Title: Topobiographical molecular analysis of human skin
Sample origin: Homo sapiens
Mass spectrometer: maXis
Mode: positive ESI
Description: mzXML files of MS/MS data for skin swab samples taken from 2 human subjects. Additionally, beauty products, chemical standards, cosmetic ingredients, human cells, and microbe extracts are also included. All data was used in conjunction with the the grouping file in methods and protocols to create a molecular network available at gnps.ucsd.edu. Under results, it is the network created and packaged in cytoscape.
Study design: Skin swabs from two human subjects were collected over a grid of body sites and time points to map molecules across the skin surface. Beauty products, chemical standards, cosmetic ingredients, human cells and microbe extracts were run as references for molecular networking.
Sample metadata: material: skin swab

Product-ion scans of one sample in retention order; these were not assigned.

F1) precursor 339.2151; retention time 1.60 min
181.083|37 197.054|5 238.154|4 321.113|14 337.104|100

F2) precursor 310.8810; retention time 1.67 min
111.095|58 129.103|100 141.101|49 143.124|47 181.078|55 257.176|89 275.171|78 293.105|49 297.166|53 305.196|49

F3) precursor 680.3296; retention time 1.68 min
268.984|6 337.105|48 338.105|22 339.090|6 365.135|100 366.137|21 367.138|6 395.087|6 514.140|7 582.133|7

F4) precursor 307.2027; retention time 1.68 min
110.070|16 147.111|11 246.179|16 280.126|13 298.135|13 298.169|13 302.916|26 303.163|15 304.175|100 304.841|18

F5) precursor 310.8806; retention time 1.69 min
126.096|43 129.102|100 130.085|69 141.097|40 143.118|50 169.140|40 181.086|54 183.106|47 183.174|46 293.112|62

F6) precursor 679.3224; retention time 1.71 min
135.062|7 325.105|7 337.105|36 338.110|19 365.136|100 366.136|34 367.146|9 513.113|8 528.129|8 592.996|8

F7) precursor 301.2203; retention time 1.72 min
129.104|15 143.118|84 171.112|100 172.117|15 197.009|15 204.131|20 213.059|12 266.175|11 294.117|12 299.142|19

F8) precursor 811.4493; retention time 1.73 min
110.073|100 115.081|33 211.105|40 221.104|46 239.113|75 249.094|42 258.108|32 267.106|53 603.100|33 805.275|32

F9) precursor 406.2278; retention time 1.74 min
110.072|41 183.114|100 211.107|53 233.077|36 290.129|42 301.132|91 308.134|43 388.674|58 397.175|63 397.673|41

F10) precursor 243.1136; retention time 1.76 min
140.047|23 155.070|100 165.056|44 179.070|22 181.049|69 193.050|23 195.067|26 197.082|21 207.065|47 225.076|23

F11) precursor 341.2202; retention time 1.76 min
105.033|42 110.070|24 156.077|48 158.116|12 163.075|100 164.080|10 182.091|8 215.095|8 286.138|8 339.108|10

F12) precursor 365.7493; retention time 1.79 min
110.023|72 185.125|62 209.084|74 243.136|67 277.086|62 315.156|59 326.206|100 328.194|64 328.692|74 337.200|67

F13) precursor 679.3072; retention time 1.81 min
141.090|9 302.129|9 324.048|15 337.103|62 338.107|17 365.135|100 366.136|47 367.142|10 505.744|9 616.074|9

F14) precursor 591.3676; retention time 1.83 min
110.074|9 242.113|9 249.158|100 250.164|14 335.195|9 365.132|19 537.736|9 564.036|10 586.280|8 588.776|8

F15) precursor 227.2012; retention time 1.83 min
100.112|93 101.115|12 105.034|9 117.139|9 123.081|7 129.102|11 149.059|26 209.164|100 210.167|20 225.108|26

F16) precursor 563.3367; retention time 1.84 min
111.003|6 186.095|6 249.157|100 250.158|38 337.106|19 365.131|7 414.237|6 480.159|6 510.446|7 530.728|7

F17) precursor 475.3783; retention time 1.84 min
110.073|13 179.032|9 232.111|12 249.157|100 250.163|10 317.141|10 347.126|9 362.125|9 407.803|10 425.822|9

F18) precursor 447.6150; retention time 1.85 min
110.073|49 129.102|100 159.112|60 189.089|50 249.160|49 253.091|96 262.146|36 352.162|42 441.889|67 442.222|57

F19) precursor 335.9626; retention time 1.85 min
110.071|90 129.102|71 141.102|29 186.124|29 252.133|35 253.095|67 270.143|54 280.126|36 331.672|100 331.922|80

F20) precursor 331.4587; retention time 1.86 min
89.107|7 105.033|25 148.930|8 149.059|100 150.067|19 152.021|7 171.113|7 232.153|7 244.091|8 315.126|12

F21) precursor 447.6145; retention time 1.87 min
151.040|46 159.110|45 237.131|67 246.117|66 253.096|72 314.181|100 352.164|82 401.954|48 441.893|78 445.218|57

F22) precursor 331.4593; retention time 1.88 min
105.033|20 118.081|6 147.010|6 149.059|100 150.065|9 167.066|10 283.045|6 315.122|22 316.124|8 322.189|6

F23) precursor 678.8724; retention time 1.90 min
115.083|6 225.095|6 301.135|4 337.103|52 338.108|18 365.135|100 366.138|26 367.141|4 626.517|5 674.291|5

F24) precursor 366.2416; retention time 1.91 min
129.101|73 167.119|61 191.065|100 201.095|64 209.096|61 251.106|86 277.122|86 322.197|66 329.186|61 364.107|73

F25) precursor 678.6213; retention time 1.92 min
110.069|5 225.103|5 337.104|46 338.109|13 365.135|100 366.138|16 588.116|4 673.182|4 675.304|4 676.311|5

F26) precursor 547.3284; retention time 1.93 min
129.103|15 156.078|19 201.114|17 231.113|18 233.075|30 337.105|100 339.106|16 365.137|19 407.148|13 545.252|18

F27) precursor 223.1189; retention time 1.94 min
105.036|100 111.041|66 119.089|97 123.080|69 123.111|66 137.022|72 179.037|69 180.053|69 181.078|66 196.060|66

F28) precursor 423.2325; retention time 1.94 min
120.087|11 147.044|12 207.095|10 223.094|100 224.100|19 225.110|36 357.133|11 417.334|12 417.505|10 421.174|16

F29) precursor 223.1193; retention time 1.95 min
106.041|66 132.041|66 133.071|61 137.060|93 141.096|68 189.123|73 197.123|100 198.136|68 205.085|88 207.141|95

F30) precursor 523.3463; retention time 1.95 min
129.103|100 151.127|30 180.074|27 183.104|28 197.093|46 226.152|69 244.165|34 286.148|27 318.165|27 488.429|34
